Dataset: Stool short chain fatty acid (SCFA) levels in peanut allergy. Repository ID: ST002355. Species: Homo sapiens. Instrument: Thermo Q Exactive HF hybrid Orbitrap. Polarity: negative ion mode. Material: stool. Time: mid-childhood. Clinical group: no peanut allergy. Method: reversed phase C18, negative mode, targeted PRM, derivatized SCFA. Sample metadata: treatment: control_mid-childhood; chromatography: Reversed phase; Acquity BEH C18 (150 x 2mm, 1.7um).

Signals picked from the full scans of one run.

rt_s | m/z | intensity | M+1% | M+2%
470 | 288.9369 | 6.4e3 | - | -
470 | 211.8306 | 5.9e3 | - | -
471 | 168.9911 | 6.9e3 | - | -
471 | 405.0011 | 6.0e3 | - | -
471 | 166.9261 | 1.1e4 | - | -
471 | 229.9372 | 5.8e3 | - | -
471 | 229.0104 | 2.7e4 | - | -
471 | 373.0108 | 1.1e4 | - | -
471 | 355.0205 | 7.6e3 | - | -
471 | 182.9768 | 6.1e3 | - | -
471 | 225.1072 | 6.0e3 | - | -
471 | 235.0201 | 9.5e3 | - | -
471 | 186.9819 | 6.4e3 | - | -
471 | 179.0708 | 5.9e3 | - | -
471 | 264.9945 | 5.8e3 | - | -
471 | 221.0241 | 5.7e3 | - | -
472 | 183.0069 | 6.5e3 | - | -
472 | 317.8307 | 6.4e3 | - | -
472 | 343.0899 | 8.4e3 | - | -
472 | 331.9525 | 7.8e3 | - | -
472 | 222.8991 | 6.1e3 | - | -
472 | 327.8597 | 6.0e3 | - | -
472 | 229.9975 | 5.7e3 | - | -
472 | 235.9905 | 2.3e4 | - | -
472 | 279.0738 | 2.1e4 | - | -
472 | 316.0709 | 7.8e3 | - | -
472 | 251.8223 | 7.3e3 | - | -
472 | 273.0006 | 7.1e3 | - | -
472 | 339.9842 | 6.7e3 | - | -
472 | 185.0226 | 5.9e3 | - | -
472 | 309.8799 | 5.9e3 | - | -
472 | 286.0795 | 1.3e4 | - | -
472 | 190.9933 | 1.2e4 | - | -
472 | 269.0257 | 6.4e3 | - | -
472 | 233.0243 | 6.3e3 | - | -
472 | 337.0134 | 6.2e3 | - | -
473 | 329.9555 | 1.2e4 | - | -
473 | 313.0986 | 1.1e4 | - | -
473 | 193.9263 | 8.8e3 | - | -
473 | 429.8601 | 6.7e3 | - | -
473 | 321.9236 | 6.7e3 | - | -
473 | 273.0634 | 2.0e4 | - | -
473 | 202.1163 | 5.7e3 | - | -
473 | 314.8511 | 7.0e3 | - | -
473 | 355.8624 | 6.0e3 | - | -
473 | 225.0155 | 7.6e3 | - | -
473 | 319.9266 | 5.9e3 | - | -
473 | 243.0094 | 5.6e3 | - | -
474 | 289.0320 | 1.8e4 | - | -
474 | 310.0797 | 7.0e3 | - | -
474 | 175.9681 | 6.4e3 | - | -
474 | 170.9868 | 1.8e4 | - | -
474 | 417.0010 | 8.0e3 | - | -
474 | 283.0610 | 7.2e3 | - | -
474 | 228.9085 | 5.8e3 | - | -
474 | 222.9998 | 1.0e4 | - | -
475 | 297.0007 | 5.9e3 | - | -
475 | 170.9868 | 1.5e4 | - | -
475 | 223.0915 | 8.5e3 | - | -
475 | 322.9979 | 8.2e3 | - | -
475 | 382.1454 | 7.2e3 | - | -
475 | 252.0127 | 1.4e4 | - | -
475 | 274.0206 | 6.7e3 | - | -
475 | 257.9192 | 6.5e3 | - | -
475 | 271.0050 | 5.6e3 | - | -
476 | 256.9191 | 1.4e4 | - | -
476 | 332.0893 | 1.1e4 | - | -
476 | 296.8906 | 8.1e3 | - | -
476 | 291.8840 | 7.8e3 | - | -
476 | 218.9633 | 5.5e3 | - | -
476 | 328.9480 | 2.4e4 | - | -
476 | 298.8615 | 2.1e4 | - | -
476 | 286.0837 | 2.1e4 | - | -
476 | 300.8586 | 1.8e4 | - | -
476 | 401.9120 | 7.4e3 | - | -
476 | 411.9408 | 7.2e3 | - | -
476 | 322.0162 | 6.6e3 | - | -
476 | 228.0514 | 5.9e3 | - | -
476 | 300.9530 | 5.5e3 | - | -
476 | 310.8875 | 2.7e4 | - | -
476 | 201.0150 | 2.6e4 | - | -
476 | 237.9448 | 2.2e4 | - | -
476 | 278.0441 | 7.2e3 | - | -
476 | 237.9160 | 6.2e3 | - | -
476 | 239.0925 | 9.3e3 | - | -
477 | 318.9191 | 1.2e4 | - | -
477 | 157.0499 | 5.7e3 | - | -
477 | 355.0040 | 5.6e3 | - | -
477 | 220.0726 | 2.1e4 | - | -
477 | 193.0866 | 1.4e4 | - | -
477 | 219.0049 | 5.6e3 | - | -
477 | 190.9932 | 1.2e4 | - | -
477 | 379.1266 | 9.0e3 | - | -
477 | 361.0135 | 7.0e3 | - | -
478 | 318.8753 | 5.9e3 | - | -
478 | 458.2055 | 9.1e3 | - | -
478 | 427.0416 | 6.5e3 | - | -
479 | 170.9868 | 1.5e4 | - | -
479 | 292.9870 | 8.5e3 | - | -
479 | 227.9666 | 7.5e3 | - | -
479 | 287.9130 | 5.8e3 | - | -
479 | 269.0421 | 1.1e4 | - | -
479 | 279.0100 | 6.2e3 | - | -
479 | 331.9526 | 5.8e3 | - | -
479 | 313.0321 | 1.1e4 | - | -
479 | 339.9090 | 6.3e3 | - | -
479 | 288.9369 | 5.7e3 | - | -
479 | 248.0678 | 1.3e4 | - | -
479 | 261.8927 | 6.6e3 | - | -
479 | 362.9415 | 6.0e3 | - | -
480 | 376.1520 | 2.6e4 | - | -
480 | 215.1287 | 1.2e4 | - | -
480 | 444.1281 | 9.1e3 | - | -
480 | 185.0026 | 7.4e3 | - | -
480 | 320.9040 | 5.8e3 | - | -
480 | 445.0324 | 7.0e3 | - | -
480 | 251.8223 | 6.6e3 | - | -
480 | 209.9187 | 5.7e3 | - | -
481 | 229.1322 | 2.1e4 | - | -
481 | 256.9856 | 1.2e4 | - | -
481 | 317.0231 | 8.6e3 | - | -
481 | 488.8293 | 6.8e3 | - | -
481 | 237.1322 | 2.5e4 | - | -
481 | 236.7586 | 1.0e4 | - | -
481 | 329.0071 | 8.8e3 | - | -
481 | 155.8648 | 7.3e3 | - | -
481 | 317.8307 | 7.0e3 | - | -
481 | 339.9842 | 6.6e3 | - | -
481 | 285.0370 | 6.5e3 | - | -
481 | 285.0170 | 1.5e4 | - | -
481 | 374.9070 | 1.4e4 | - | -
481 | 310.0017 | 1.1e4 | - | -
481 | 170.9868 | 2.3e4 | - | -
481 | 235.8617 | 2.2e4 | - | -
481 | 238.9947 | 1.7e4 | - | -
481 | 187.0383 | 1.6e4 | - | -
481 | 395.2080 | 1.4e4 | - | -
481 | 180.8123 | 1.3e4 | - | -
481 | 219.0449 | 1.2e4 | - | -
481 | 413.0260 | 1.0e4 | - | -
482 | 300.9025 | 1.5e4 | - | -
482 | 283.0014 | 2.2e4 | - | -
482 | 233.0040 | 1.8e4 | - | -
482 | 152.9961 | 1.6e4 | - | -
482 | 303.0275 | 1.6e4 | - | -
482 | 305.0070 | 1.5e4 | - | -
482 | 331.0026 | 1.4e4 | - | -
482 | 446.9064 | 1.4e4 | - | -
482 | 325.0324 | 1.4e4 | - | -
482 | 371.1066 | 1.3e4 | - | -
482 | 174.9140 | 1.3e4 | - | -
482 | 196.9839 | 2.6e4 | - | -
482 | 350.0129 | 2.3e4 | - | -
482 | 452.9236 | 2.0e4 | - | -
482 | 242.9897 | 2.0e4 | - | -
482 | 218.9886 | 1.9e4 | - | -
482 | 199.0020 | 1.8e4 | - | -
482 | 207.0047 | 1.8e4 | - | -
482 | 272.9805 | 1.8e4 | - | -
482 | 190.9931 | 1.6e4 | - | -
482 | 186.9984 | 1.6e4 | - | -
482 | 228.9905 | 1.6e4 | - | -
482 | 201.9322 | 1.4e4 | - | -
482 | 405.0009 | 1.3e4 | - | -
483 | 182.1008 | 2.5e4 | - | -
483 | 335.0338 | 1.9e4 | - | -
483 | 263.0051 | 1.8e4 | - | -
483 | 288.9919 | 2.5e4 | - | -
483 | 313.1237 | 2.2e4 | - | -
483 | 333.0349 | 2.2e4 | - | -
483 | 317.0039 | 2.2e4 | - | -
483 | 403.1132 | 1.9e4 | - | -
483 | 485.1834 | 1.5e4 | - | -
483 | 155.8733 | 1.4e4 | - | -
483 | 439.0212 | 2.6e4 | - | -
483 | 449.1348 | 1.8e4 | - | -
483 | 187.0183 | 1.6e4 | - | -
483 | 307.0318 | 1.6e4 | - | -
484 | 203.0135 | 1.6e4 | - | -
484 | 444.1281 | 1.5e4 | - | -
485 | 223.0856 | 1.7e4 | - | -
485 | 173.0225 | 1.7e4 | - | -
485 | 186.9983 | 1.2e4 | - | -
485 | 154.9177 | 8.4e3 | - | -
485 | 241.8920 | 1.9e4 | - | -
485 | 358.9957 | 1.4e4 | - | -
485 | 194.0567 | 1.2e4 | - | -
485 | 190.9932 | 2.0e4 | - | -
485 | 171.8306 | 1.7e4 | - | -
485 | 166.0139 | 1.2e4 | - | -
485 | 266.9901 | 1.1e4 | - | -
485 | 215.0133 | 1.0e4 | - | -
485 | 217.0292 | 9.8e3 | - | -
485 | 166.9261 | 9.2e3 | - | -
485 | 272.8991 | 9.1e3 | - | -
486 | 160.8413 | 1.3e4 | - | -
486 | 265.8901 | 1.1e4 | - | -
486 | 203.8440 | 8.2e3 | - | -
486 | 280.0942 | 2.2e4 | - | -
486 | 267.8483 | 1.7e4 | - | -
486 | 293.8851 | 1.6e4 | - | -
486 | 302.9913 | 1.4e4 | - | -
486 | 236.7588 | 1.2e4 | - | -
486 | 201.9059 | 1.0e4 | - | -
486 | 248.0678 | 9.1e3 | - | -
486 | 264.9347 | 8.9e3 | - | -
486 | 315.8337 | 8.6e3 | - | -
486 | 294.9861 | 8.5e3 | - | -
486 | 442.8948 | 8.2e3 | - | -
486 | 260.0048 | 7.6e3 | - | -
486 | 309.8568 | 1.2e4 | - | -
486 | 215.1287 | 9.1e3 | - | -
486 | 226.9178 | 8.2e3 | - | -
486 | 168.8356 | 7.4e3 | - | -
486 | 247.0200 | 7.1e3 | - | -
486 | 181.0113 | 7.0e3 | - | -
486 | 224.9993 | 1.5e4 | - | -
486 | 173.8285 | 1.4e4 | - | -
486 | 202.9862 | 1.3e4 | - | -
486 | 329.9555 | 1.0e4 | - | -
486 | 330.8997 | 6.8e3 | - | -
487 | 170.8326 | 1.3e4 | - | -
487 | 458.2053 | 1.0e4 | - | -
487 | 207.0248 | 8.8e3 | - | -
487 | 343.8676 | 1.3e4 | - | -
487 | 329.8388 | 1.3e4 | - | -
487 | 267.9091 | 9.2e3 | - | -
487 | 445.0324 | 6.8e3 | - | -
487 | 181.0089 | 6.8e3 | - | -
487 | 259.8564 | 6.7e3 | - | -
487 | 154.9275 | 6.5e3 | - | -
487 | 155.9307 | 6.3e3 | - | -
487 | 362.1728 | 2.7e4 | - | -
487 | 327.9743 | 1.1e4 | - | -
487 | 293.0064 | 9.1e3 | - | -
487 | 201.9321 | 8.2e3 | - | -
487 | 216.9369 | 7.9e3 | - | -
487 | 221.9031 | 7.6e3 | - | -
487 | 322.8871 | 6.8e3 | - | -
488 | 199.8047 | 1.3e4 | - | -
488 | 180.9230 | 1.3e4 | - | -
488 | 443.8661 | 9.4e3 | - | -
488 | 311.0166 | 8.6e3 | - | -
488 | 219.0448 | 1.1e4 | - | -
488 | 213.1041 | 1.1e4 | - | -
488 | 259.8164 | 1.1e4 | - | -
488 | 247.9237 | 8.5e3 | - | -
488 | 251.0515 | 8.1e3 | - | -
488 | 299.9195 | 1.2e4 | - | -
488 | 183.0070 | 9.7e3 | - | -
488 | 233.9468 | 8.4e3 | - | -
488 | 275.9063 | 8.3e3 | - | -
488 | 444.1280 | 1.6e4 | - | -
488 | 353.0248 | 1.1e4 | - | -
488 | 174.9258 | 1.1e4 | - | -
488 | 301.0483 | 1.1e4 | - | -
488 | 176.8836 | 8.4e3 | - | -
488 | 249.0191 | 7.8e3 | - | -
488 | 243.9468 | 7.6e3 | - | -
489 | 317.0073 | 1.5e4 | - | -
489 | 154.9954 | 1.1e4 | - | -
489 | 320.9977 | 9.9e3 | - | -
489 | 369.0195 | 7.8e3 | - | -
489 | 279.9550 | 1.8e4 | - | -
489 | 317.0034 | 1.7e4 | - | -
489 | 371.1068 | 1.2e4 | - | -
489 | 302.8992 | 1.1e4 | - | -
489 | 161.8933 | 9.8e3 | - | -
489 | 282.9499 | 1.5e4 | - | -
489 | 269.0422 | 1.4e4 | - | -
489 | 356.9998 | 1.3e4 | - | -
489 | 335.0141 | 1.2e4 | - | -
489 | 397.0150 | 1.2e4 | - | -
489 | 180.8123 | 9.5e3 | - | -
489 | 313.1238 | 2.3e4 | - | -
489 | 256.9857 | 2.2e4 | - | -
489 | 334.0255 | 1.9e4 | - | -
489 | 301.1234 | 1.8e4 | - | -
489 | 417.1289 | 1.6e4 | - | -
489 | 485.1836 | 1.6e4 | - | -
489 | 303.0277 | 1.6e4 | - | -
489 | 395.0354 | 1.5e4 | - | -
489 | 405.0009 | 1.3e4 | - | -
489 | 300.9026 | 1.3e4 | - | -
489 | 196.9466 | 1.3e4 | - | -
490 | 289.1002 | 2.1e4 | - | -
490 | 304.9142 | 1.7e4 | - | -
490 | 263.1574 | 1.6e4 | - | -
490 | 467.1257 | 1.5e4 | - | -
490 | 212.9979 | 1.4e4 | - | -
490 | 329.0072 | 1.4e4 | - | -
490 | 207.0048 | 1.3e4 | - | -
490 | 488.8293 | 9.6e3 | - | -
490 | 239.0148 | 2.6e4 | - | -
490 | 204.9891 | 2.5e4 | - | -
490 | 152.0457 | 2.4e4 | - | -
490 | 264.0783 | 2.3e4 | - | -
490 | 324.9990 | 1.7e4 | - | -
490 | 263.0054 | 1.5e4 | - | -
490 | 219.9503 | 1.5e4 | - | -
490 | 250.8876 | 1.4e4 | - | -
490 | 307.0317 | 1.4e4 | - | -
490 | 320.8912 | 1.2e4 | - | -
490 | 337.0132 | 1.1e4 | - | -
491 | 224.2132 | 2.5e4 | - | -
491 | 260.0778 | 2.4e4 | - | -
491 | 182.1008 | 2.3e4 | - | -
491 | 182.9211 | 1.9e4 | - | -
491 | 220.9128 | 1.8e4 | - | -
491 | 364.1348 | 1.7e4 | - | -
491 | 449.1353 | 1.7e4 | - | -
491 | 325.0325 | 1.7e4 | - | -
491 | 190.9931 | 1.6e4 | - | -
491 | 295.0212 | 1.4e4 | - | -
491 | 319.0224 | 2.6e4 | - | -
491 | 439.0210 | 2.3e4 | - | -
491 | 218.9886 | 2.2e4 | - | -
491 | 236.9791 | 1.8e4 | - | -
491 | 427.9889 | 1.5e4 | - | -
491 | 375.8785 | 1.4e4 | - | -
491 | 228.9632 | 1.3e4 | - | -
491 | 240.9288 | 2.1e4 | - | -
491 | 285.0170 | 1.8e4 | - | -
491 | 273.1178 | 1.6e4 | - | -
491 | 486.1773 | 1.5e4 | - | -
492 | 235.9905 | 2.3e4 | - | -
492 | 299.0163 | 2.0e4 | - | -
492 | 446.9064 | 1.8e4 | - | -
492 | 187.0383 | 1.8e4 | - | -
492 | 374.9071 | 1.6e4 | - | -
492 | 320.9772 | 2.5e4 | - | -
492 | 190.9933 | 1.8e4 | - | -
492 | 171.0656 | 1.6e4 | - | -
492 | 336.0818 | 1.5e4 | - | -
492 | 155.8733 | 1.3e4 | - | -
492 | 174.9145 | 1.1e4 | - | -
492 | 228.9083 | 1.0e4 | - | -
492 | 367.0110 | 1.5e4 | - | -
492 | 340.0245 | 1.1e4 | - | -
492 | 265.0307 | 1.0e4 | - | -
492 | 350.8588 | 1.0e4 | - | -
492 | 196.9215 | 1.7e4 | - | -
492 | 362.8761 | 1.5e4 | - | -
492 | 164.9281 | 1.4e4 | - | -
492 | 234.9343 | 1.1e4 | - | -
492 | 207.0048 | 1.1e4 | - | -
492 | 154.9274 | 1.0e4 | - | -
492 | 188.9327 | 8.8e3 | - | -
493 | 209.9353 | 1.5e4 | - | -
493 | 227.9664 | 8.7e3 | - | -
493 | 174.9960 | 8.2e3 | - | -
493 | 168.0296 | 7.4e3 | - | -
493 | 271.0052 | 6.1e3 | - | -
493 | 315.8336 | 1.1e4 | - | -
493 | 231.0081 | 9.1e3 | - | -
493 | 164.8948 | 8.7e3 | - | -
493 | 183.0068 | 8.2e3 | - | -
493 | 207.0082 | 6.6e3 | - | -
494 | 218.9885 | 1.9e4 | - | -
494 | 420.8418 | 1.7e4 | - | -
494 | 267.9091 | 1.0e4 | - | -
494 | 302.8993 | 1.0e4 | - | -
494 | 155.0118 | 7.3e3 | - | -
494 | 424.8190 | 6.7e3 | - | -
494 | 236.7587 | 1.2e4 | - | -
494 | 272.9807 | 1.2e4 | - | -
494 | 302.9914 | 1.2e4 | - | -
494 | 322.8872 | 9.3e3 | - | -
494 | 350.0129 | 8.0e3 | - | -
494 | 377.0448 | 6.4e3 | - | -
494 | 262.9762 | 8.5e3 | - | -
494 | 226.9004 | 6.9e3 | - | -
494 | 294.1464 | 7.8e3 | - | -
494 | 252.9942 | 7.7e3 | - | -
494 | 317.0433 | 6.7e3 | - | -
495 | 170.9867 | 1.1e4 | - | -
495 | 215.0135 | 7.9e3 | - | -
495 | 324.8591 | 7.9e3 | - | -
495 | 405.0009 | 7.0e3 | - | -
495 | 162.9981 | 6.0e3 | - | -
495 | 225.9156 | 5.8e3 | - | -
495 | 277.9953 | 8.0e3 | - | -
495 | 314.8512 | 6.3e3 | - | -
495 | 165.8937 | 1.4e4 | - | -
495 | 322.1604 | 8.7e3 | - | -
495 | 219.8453 | 7.9e3 | - | -
495 | 231.0074 | 7.8e3 | - | -
495 | 445.1120 | 1.7e4 | - | -
495 | 361.8728 | 1.3e4 | - | -
495 | 310.1605 | 1.2e4 | - | -
495 | 209.9187 | 6.0e3 | - | -
495 | 333.9386 | 6.0e3 | - | -
496 | 226.9179 | 7.8e3 | - | -
496 | 195.0246 | 6.1e3 | - | -
496 | 275.9064 | 6.4e3 | - | -
496 | 370.8869 | 5.8e3 | - | -
496 | 262.9935 | 5.7e3 | - | -
496 | 295.0413 | 5.8e3 | - | -
496 | 247.9239 | 8.5e3 | - | -
496 | 235.0036 | 8.0e3 | - | -
